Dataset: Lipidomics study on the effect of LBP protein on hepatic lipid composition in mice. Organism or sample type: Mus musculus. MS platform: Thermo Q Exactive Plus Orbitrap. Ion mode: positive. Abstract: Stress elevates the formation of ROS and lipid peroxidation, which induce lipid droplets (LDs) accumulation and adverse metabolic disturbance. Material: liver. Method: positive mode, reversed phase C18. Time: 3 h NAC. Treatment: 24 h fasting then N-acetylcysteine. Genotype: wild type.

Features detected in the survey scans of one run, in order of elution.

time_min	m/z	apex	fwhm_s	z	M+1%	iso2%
12.93	905.7565	3.9e5	34	1	56	-
12.93	650.6424	3.9e5	8	-	-	-
12.93	692.6661	3.8e5	7	-	-	-
12.95	996.7300	1.6e6	5	1	52	-
12.95	674.6072	1.1e6	5	-	-	-
12.95	687.5135	1.1e6	5	1	52	-
12.95	679.5626	4.9e5	8	-	-	-
12.97	635.5006	7.2e6	8	1	45	14
12.97	1052.7878	4.2e6	6	1	66	27
12.97	858.6585	1.2e6	5	-	-	-
12.97	896.7688	1.0e6	13	-	-	-
12.97	597.5447	1.0e6	5	1	40	-
12.97	269.2257	9.1e5	12	-	-	-
12.97	391.2831	7.2e5	13	-	-	-
12.97	300.1436	4.3e5	8	-	-	-
12.97	275.2766	4.1e5	16	-	-	-
12.97	1057.7437	3.9e5	8	-	-	-
12.99	313.2727	4.0e6	7	1	23	-
12.99	341.3041	3.6e6	9	1	19	-
12.99	1242.0785	2.0e6	10	-	-	-
12.99	854.7020	8.3e5	6	-	-	-
12.99	761.6238	8.2e5	10	-	-	-
12.99	601.5181	8.2e5	12	1	43	-
12.99	1244.0852	7.1e5	12	-	-	-
12.99	904.7559	5.0e5	17	-	-	-
12.99	279.2312	3.5e5	105	-	-	-
13.02	1434.2177	1.8e6	5	1	86	-
13.02	810.6381	9.0e5	6	1	49	-
13.02	816.1196	7.8e5	7	-	-	-
13.02	920.7674	7.6e5	20	-	-	-
13.02	535.3775	6.8e5	5	-	-	-
13.02	867.6633	5.0e5	6	-	-	-
13.02	209.4168	3.7e5	5	-	-	-
13.04	203.9213	4.9e6	8	2	14	-
13.04	203.9274	4.3e6	8	2	12	-
13.04	204.1719	2.6e6	8	-	-	-
13.04	894.6931	2.5e6	8	1	53	-
13.04	853.6536	2.3e6	6	1	58	-
13.04	765.5218	2.3e6	7	1	63	24
13.04	204.1781	2.2e6	8	-	-	-
13.04	1631.3921	2.0e6	5	-	-	-
13.04	816.6288	1.3e6	5	-	-	-
13.04	1460.2318	1.1e6	6	1	67	-
13.04	905.6659	9.9e5	9	1	53	-
13.04	690.6014	8.2e5	8	-	-	-
13.04	577.4232	7.8e5	5	-	-	-
13.04	645.4891	6.7e5	8	-	-	-
13.04	441.2989	5.1e5	5	-	-	-
13.04	455.3140	3.7e5	5	-	-	-
13.04	930.7729	3.5e5	34	-	-	-
13.06	771.6029	2.7e6	8	-	-	-
13.06	339.2886	2.2e6	8	1	22	-
13.06	896.7071	1.8e6	9	1	47	-
13.06	1243.0830	1.7e6	12	-	-	-
13.06	605.5490	1.6e6	10	1	46	-
13.06	631.5644	1.5e6	7	1	32	-
13.06	367.3197	1.1e6	10	-	-	-
13.06	1294.1089	9.3e5	5	1	94	-
13.06	784.6205	8.0e5	8	-	-	-
13.06	785.6210	6.7e5	10	-	-	-
13.06	623.5612	6.2e5	8	-	-	-
13.06	649.5750	5.7e5	5	-	-	-
13.06	876.6488	5.0e5	7	-	-	-
13.06	694.6327	4.9e5	8	-	-	-
13.06	399.2519	4.6e5	5	-	-	-
13.06	797.6879	3.6e5	9	-	-	-
13.06	902.7396	3.6e5	18	-	-	-
13.06	828.5498	3.5e5	13	-	-	-
13.08	671.5582	7.5e6	8	1	46	12
13.08	661.5159	3.4e6	6	1	46	10
13.08	694.5970	2.2e6	6	1	47	-
13.08	1268.0946	1.9e6	6	1	85	38
13.08	687.5325	1.6e6	8	1	41	-
13.08	721.5926	1.2e6	8	1	50	-
13.08	716.6409	1.1e6	8	1	42	-
13.08	301.2296	9.7e5	9	-	-	-
13.08	1665.3660	7.3e5	5	1	154	97
13.08	1643.3804	3.6e5	5	-	-	-
13.10	873.7449	3.3e6	7	-	-	-
13.10	666.6386	2.6e6	5	1	56	-
13.10	1657.3785	2.3e6	4	-	-	-
13.10	207.1692	1.3e6	5	-	-	-
13.10	1678.3550	1.2e6	4	-	-	-
13.10	207.1754	8.6e5	5	-	-	-
13.10	722.6287	8.4e5	7	-	-	-
13.10	207.4201	6.5e5	5	-	-	-
13.10	699.5526	4.8e5	5	-	-	-
13.10	847.7557	4.6e5	5	-	-	-
13.10	207.4261	4.6e5	5	-	-	-
13.10	1659.3777	4.5e5	6	-	-	-
13.10	921.7708	4.1e5	20	-	-	-
13.10	915.7928	4.0e5	4	-	-	-
13.10	212.6649	3.9e5	5	-	-	-
13.12	866.6477	2.8e6	7	1	49	26
13.12	720.6133	1.1e6	5	-	-	-
13.12	918.6591	7.2e5	5	1	47	-
13.12	1071.8087	5.4e5	5	-	-	-
13.15	748.6452	7.6e5	5	-	-	-
13.19	697.5732	1.1e6	7	1	49	-
13.19	580.6019	4.4e5	7	-	-	-
13.21	800.6961	6.3e5	7	-	-	-
13.24	692.6655	7.8e6	7	-	-	-
13.24	870.6929	7.1e6	7	1	57	17
13.24	706.6810	4.2e6	7	1	44	11
13.24	692.6182	2.7e6	7	1	53	-
13.24	828.6468	1.3e6	7	1	56	-
13.24	874.6523	6.5e5	26	-	-	-
13.24	1076.7874	4.9e5	12	1	62	-
13.24	1345.1915	4.7e5	8	1	124	-
13.26	693.6858	5.7e6	7	1	54	-
13.26	721.7168	4.9e6	7	1	48	-
13.26	686.5843	4.1e6	7	1	51	19
13.26	612.6073	2.1e6	7	1	52	-
13.26	264.2680	1.1e6	9	1	22	-
13.26	738.5968	6.7e5	5	-	-	-
13.26	773.6550	6.6e5	5	1	79	-
13.26	654.6388	6.1e5	8	-	-	-
13.26	708.7073	4.7e5	5	-	-	-
13.28	655.6407	4.3e5	5	-	-	-
13.30	1292.2144	6.4e6	7	1	91	40
13.30	1270.2328	2.8e6	5	1	77	46
13.32	1266.1993	8.2e6	5	1	88	40
13.32	709.7173	6.6e6	7	1	53	15
13.32	666.6503	4.2e6	7	-	-	-
13.32	1244.2174	3.3e6	5	1	84	-
13.32	667.6703	2.6e6	7	1	58	15
13.32	695.6998	2.4e6	7	1	46	-
13.32	680.6655	1.9e6	8	1	50	14
13.32	802.6305	1.9e6	7	1	67	15
13.32	660.5687	1.5e6	8	1	52	-
13.32	586.5908	1.4e6	5	1	39	-
13.32	712.5810	4.3e5	7	-	-	-
13.34	794.6849	7.1e6	7	1	50	17
13.34	1456.2819	1.4e6	5	1	121	-
13.34	1482.2979	5.4e5	7	1	85	45
13.34	203.1706	4.9e5	7	-	-	-
13.34	1102.8032	4.3e5	10	1	65	41
13.37	857.7535	1.9e6	7	1	56	20
13.37	850.6499	1.4e6	7	1	57	76
13.37	674.6435	6.8e5	5	1	50	-
13.37	902.6655	5.0e5	7	1	52	-
13.37	913.8149	4.9e5	5	1	70	-
13.37	856.7346	4.1e5	5	-	-	-
13.41	817.7133	6.6e6	8	1	54	14
13.41	934.2757	1.7e6	5	-	-	-
13.41	933.2684	1.6e6	5	-	-	-
13.41	839.6959	6.8e5	7	1	52	-
13.41	948.2841	6.8e5	5	1	92	61
13.41	947.2837	6.6e5	5	-	-	-
13.41	937.2841	4.2e5	7	-	-	-
13.41	807.5354	4.1e5	8	1	45	-
13.46	693.6684	5.9e5	9	-	-	-
13.46	626.5905	3.7e5	5	-	-	-
13.50	852.6887	3.2e6	7	1	54	15
13.50	668.6539	6.9e5	7	1	39	-
13.50	661.5374	6.4e5	7	1	44	-
13.52	656.5819	1.1e6	7	1	42	-
13.52	846.6354	6.6e5	10	1	58	16
13.52	633.5425	6.0e5	7	-	-	-
13.55	682.5972	7.6e6	5	1	45	12
13.55	687.5523	3.3e6	5	1	49	-
13.55	710.6278	3.0e6	5	1	46	11
13.55	713.5682	2.5e6	7	1	48	12
13.55	858.6922	1.9e6	10	1	53	16
13.55	703.5268	1.1e6	5	1	38	-
13.55	729.5412	7.5e5	7	1	49	-
13.55	851.6983	7.1e5	8	-	-	-
13.55	828.6465	6.5e5	5	1	44	-
13.55	766.6906	5.4e5	5	-	-	-
13.55	752.6749	5.3e5	5	-	-	-
13.55	792.7053	5.2e5	8	1	53	-
13.55	883.7689	4.8e5	27	-	-	-
13.57	708.6128	5.3e6	8	1	48	-
13.57	736.6438	2.1e6	8	1	47	20
13.57	213.1633	1.8e6	7	1	13	-
13.57	201.1634	1.2e6	7	-	-	-
13.57	525.4649	1.2e6	7	1	44	-
13.57	659.5587	9.3e5	7	-	-	-
13.57	524.4574	7.8e5	6	-	-	-
13.57	881.7543	7.0e5	54	-	-	-
13.57	654.6027	6.4e5	6	1	39	-
13.57	227.1789	5.5e5	5	-	-	-
13.57	726.6368	4.4e5	4	-	-	-
13.57	680.6181	4.0e5	7	-	-	-
13.59	842.7061	5.2e6	5	1	54	15
13.59	824.6537	3.0e6	10	1	59	19
13.59	734.6279	1.9e6	7	1	62	-
13.59	824.6963	1.6e6	5	1	53	14
13.59	864.6878	1.4e6	7	1	64	-
13.59	739.5837	7.9e5	7	1	50	-
13.59	762.6590	7.8e5	5	1	41	24
13.59	1078.8049	6.6e5	7	1	74	26
13.59	856.7165	4.1e5	5	-	-	-
13.62	650.6439	7.6e6	7	1	49	12
13.62	1028.7881	5.3e6	7	1	57	-
13.62	672.6255	2.9e6	7	1	46	10
13.62	575.5021	1.2e6	8	1	39	-
13.62	339.2886	9.8e5	8	1	16	-
13.62	337.2727	6.2e5	10	-	-	-
13.62	804.6795	5.6e5	8	1	40	-
13.62	1033.7425	4.8e5	8	1	66	-
13.62	1002.7724	4.3e5	11	1	50	-
13.62	751.7631	4.0e5	7	-	-	-
13.64	577.5180	1.0e6	10	1	36	-
13.64	700.6235	5.9e5	6	1	49	-
13.64	601.5185	5.5e5	10	1	56	-
13.64	760.6433	4.7e5	7	1	57	-
13.64	705.5792	3.7e5	7	-	-	-
13.66	636.6286	3.0e6	7	1	46	10
13.66	658.6104	2.1e6	7	1	43	-
13.66	618.6180	1.1e6	7	1	49	-
13.66	737.7483	5.6e5	7	1	55	-
13.69	624.6285	3.7e6	5	1	43	10
13.69	646.6107	1.6e6	5	1	44	-
13.69	1030.7900	1.3e6	11	1	54	18
13.69	1047.8099	8.4e5	7	1	74	23
13.69	879.7414	7.6e5	54	-	-	-
13.69	536.5758	6.3e5	7	1	43	-
13.71	814.7125	3.7e6	7	-	-	-
13.71	836.6934	2.8e6	5	1	52	14
13.73	708.6129	2.9e6	7	1	47	-
13.73	736.6444	1.9e6	7	1	55	-
13.73	713.5682	1.6e6	5	1	46	-
13.73	729.5417	6.4e5	5	-	-	-
13.75	662.6442	2.6e6	7	1	45	-
13.75	684.6261	2.0e6	6	1	45	11
13.75	644.6335	8.2e5	7	1	52	-
13.75	807.5386	4.5e5	6	1	68	-
13.75	763.7634	4.3e5	6	1	47	-
13.78	690.6359	4.5e5	6	-	-	-
13.80	1054.8038	1.5e6	8	1	72	31
13.80	668.6542	1.1e6	7	1	44	-
13.80	603.5342	4.5e5	18	1	43	-
13.82	737.7484	6.6e6	7	1	52	14
13.82	806.5680	4.3e6	6	1	53	29
13.82	723.7329	4.2e6	7	1	56	15
13.82	902.8143	4.2e6	21	1	59	-
13.82	834.5990	4.2e6	6	1	50	25
13.82	1294.2305	3.9e6	6	1	92	47
13.82	758.5682	3.3e6	6	1	50	-
13.82	680.6659	3.0e6	7	1	27	-
13.82	904.8292	2.7e6	43	-	-	-
13.82	810.5989	2.6e6	6	1	53	16
13.82	760.5836	2.5e6	6	1	44	16
13.82	782.5680	2.5e6	6	1	43	-
13.82	792.5519	2.5e6	6	1	50	28
13.82	786.5994	2.4e6	6	1	47	26
13.82	694.6815	2.0e6	7	1	60	14
13.82	768.5521	1.4e6	6	1	50	-
13.82	928.8297	1.4e6	21	1	65	-
13.82	709.7175	1.4e6	7	1	52	14
13.82	784.5826	1.0e6	6	1	38	-
13.82	930.8453	9.3e5	15	1	64	-
13.82	950.8144	8.7e5	14	1	57	-
13.82	734.5687	8.5e5	6	1	51	-
13.82	925.8019	7.9e5	21	-	-	-
13.82	927.8180	7.9e5	22	-	-	-
13.82	764.5216	7.7e5	6	1	48	-
13.82	815.6980	7.4e5	21	-	-	-
13.82	948.7993	6.9e5	21	1	81	-
13.82	813.6831	6.9e5	6	-	-	-
13.82	920.7706	6.3e5	18	-	-	-
13.82	832.5816	5.8e5	6	1	42	-
13.82	830.5678	5.5e5	6	1	42	-
13.82	952.8286	5.4e5	15	1	54	-
13.82	600.6080	4.4e5	6	1	52	-
13.85	674.5842	1.7e6	7	1	47	16
13.85	826.7118	1.5e6	6	1	52	-
13.85	681.6862	1.3e6	7	1	61	15
13.85	848.6961	6.4e5	11	1	53	-
13.92	898.7258	5.7e5	12	1	63	-
13.94	846.6931	1.9e6	9	1	54	-
13.94	724.6434	4.7e5	7	1	39	-
13.96	482.9529	7.0e6	7	2	60	-
13.96	696.6126	7.6e5	7	1	49	-
13.96	1283.1786	4.3e5	8	1	94	45
13.96	631.5635	4.1e5	7	1	42	-
13.98	607.5654	9.3e6	5	1	40	10
13.98	964.8987	2.4e6	7	1	65	24
13.98	848.7681	1.9e6	10	-	-	-
13.98	894.6889	1.6e6	7	1	52	-
13.98	668.6183	1.5e6	10	1	44	-
13.98	715.5436	1.2e6	7	1	45	16
13.98	722.6288	9.5e5	5	1	44	-
13.98	652.6595	7.2e5	7	1	52	-
13.98	1006.7829	5.3e5	7	1	75	-
13.98	930.7729	5.0e5	10	1	51	-
13.98	870.7542	4.9e5	14	1	76	-
13.98	877.7275	4.8e5	56	-	-	-
13.98	1023.8092	4.8e5	7	1	58	-
13.98	702.6391	4.8e5	5	-	-	-
13.98	904.7574	4.6e5	11	-	-	-
13.98	905.7575	4.6e5	43	-	-	-
13.98	880.7454	4.3e5	58	-	-	-
13.98	921.7745	4.0e5	7	-	-	-
13.98	932.7879	3.8e5	26	-	-	-
13.98	852.7950	3.7e5	11	-	-	-
13.98	1299.1444	3.6e5	11	1	56	-
14.00	1272.1260	9.6e6	7	1	89	38
14.00	663.5318	5.6e6	8	1	42	13
14.00	341.3042	3.1e6	7	1	22	-
14.00	694.6339	2.3e6	7	1	49	12
14.00	786.6593	7.2e5	7	1	73	-
14.00	625.5762	6.6e5	5	1	32	-
14.00	670.6352	5.2e5	7	1	38	-
14.00	1267.1713	5.0e5	5	1	99	-
14.03	843.7297	2.5e6	7	1	61	22
14.03	699.5893	1.5e6	7	1	47	-
14.03	798.6377	1.3e6	9	1	56	16
14.03	888.7607	4.4e5	16	1	58	-
14.05	916.7895	4.0e5	14	-	-	-
14.05	1298.1390	3.8e5	11	-	-	-
14.08	856.7210	1.7e6	7	1	57	20
14.08	673.5734	1.6e6	11	-	-	-
14.08	878.6995	7.7e5	6	-	-	-
14.08	838.7106	4.9e5	6	-	-	-
14.08	689.5473	4.2e5	12	1	46	-
14.12	980.2765	7.3e6	5	-	-	-
14.12	981.2771	7.3e6	5	1	93	53
14.12	1008.2892	2.3e6	7	1	83	56
14.12	1007.2877	2.3e6	7	-	-	-
14.12	1022.3033	1.3e6	7	1	96	64
14.12	1021.3031	1.2e6	7	-	-	-
14.14	634.6491	1.0e6	5	1	38	-
14.19	638.6443	9.9e5	6	1	45	-
14.19	720.6497	5.5e5	8	1	54	-
14.19	725.6047	5.2e5	8	1	40	-
14.19	660.6262	4.1e5	6	1	37	-
14.21	828.6483	8.0e5	7	1	64	-
14.21	608.6335	6.3e5	6	1	44	-
14.24	676.6596	8.8e5	6	1	50	-
14.24	698.6416	6.4e5	6	-	-	-
14.24	954.7888	4.4e5	7	1	58	-
14.26	940.7907	4.3e5	17	-	-	-
14.26	917.7194	4.0e5	8	1	61	-
14.26	882.7586	3.7e5	55	-	-	-
14.29	830.6615	3.0e6	8	1	54	16
14.29	694.6341	3.6e5	6	-	-	-
14.31	817.6075	2.1e6	7	1	60	-
14.31	1030.8036	1.8e6	10	1	69	31
14.31	833.5822	1.6e6	8	-	-	-
14.31	577.5178	1.3e6	10	1	36	-
14.31	1512.9874	1.2e6	17	1	110	49
14.31	1004.7885	9.4e5	7	1	62	22
14.31	841.7305	4.8e5	6	-	-	-
14.31	339.2884	4.4e5	17	-	-	-
14.31	794.6183	3.8e5	10	-	-	-
14.31	862.6945	3.7e5	7	1	56	-
14.33	737.7483	6.9e6	7	1	54	15
14.33	1322.2614	6.2e6	6	1	91	44
14.33	694.6813	4.2e6	8	1	29	-
14.33	723.7328	2.4e6	7	1	47	12
14.33	1300.2803	2.3e6	6	1	97	53
14.33	688.5999	2.0e6	8	1	50	11
14.33	695.7010	2.0e6	6	1	57	15
14.33	795.6261	1.1e6	6	-	-	-
14.33	1467.2456	9.1e5	6	1	119	52
14.33	614.6233	8.2e5	7	1	53	-
14.33	690.5768	5.7e5	6	-	-	-
14.33	740.6122	5.3e5	6	-	-	-
14.33	684.6124	5.2e5	6	-	-	-
14.33	718.6125	4.4e5	6	-	-	-
14.33	264.2677	4.1e5	7	-	-	-
14.33	816.6015	3.7e5	8	-	-	-
14.35	708.6968	2.5e6	10	1	51	13
14.35	710.6284	2.1e6	7	1	46	-
14.35	738.6587	1.2e6	7	1	52	-
14.38	906.8441	9.9e5	71	1	58	-
14.38	914.7763	5.6e5	18	1	60	-
14.38	912.7633	4.4e5	17	1	86	-
14.40	736.6437	2.5e6	7	1	55	-
14.40	764.6740	1.7e6	8	1	52	16
14.40	1567.9535	7.3e5	8	1	99	-
14.40	741.5991	6.9e5	10	1	49	-
14.40	820.7370	3.9e5	11	1	60	-
14.42	791.6940	3.5e5	5	-	-	-
14.45	1056.8187	2.6e6	10	1	68	-
14.45	762.6596	1.3e6	8	1	59	-
14.45	767.6155	4.6e5	7	1	54	-
14.47	886.7205	9.5e5	7	1	56	-
14.49	1563.0027	7.2e6	12	1	105	51
14.49	1546.9801	1.4e6	11	-	-	-
14.49	1059.8224	1.2e6	4	-	-	-
14.49	684.6137	1.1e6	4	-	-	-
14.51	788.6770	2.8e6	6	1	65	-
14.51	710.6269	2.0e6	9	-	-	-
14.54	577.4239	8.8e6	6	1	37	-
14.54	853.6800	8.0e6	6	1	53	-
14.54	509.3619	7.8e6	6	1	39	-
14.54	399.2521	7.4e6	6	1	32	-
14.54	671.5033	7.0e6	6	1	43	21
14.54	441.2989	6.7e6	6	1	43	-
14.54	203.4171	6.7e6	6	-	-	-
14.54	455.3145	6.4e6	6	1	42	-
14.54	523.3773	6.2e6	6	1	44	-
14.54	591.4398	6.0e6	6	1	37	-
14.54	659.5032	5.8e6	6	1	46	-
14.54	868.7149	5.1e6	10	1	54	-
14.54	373.2363	4.7e6	6	1	25	-
14.54	237.1115	4.3e6	7	-	-	-
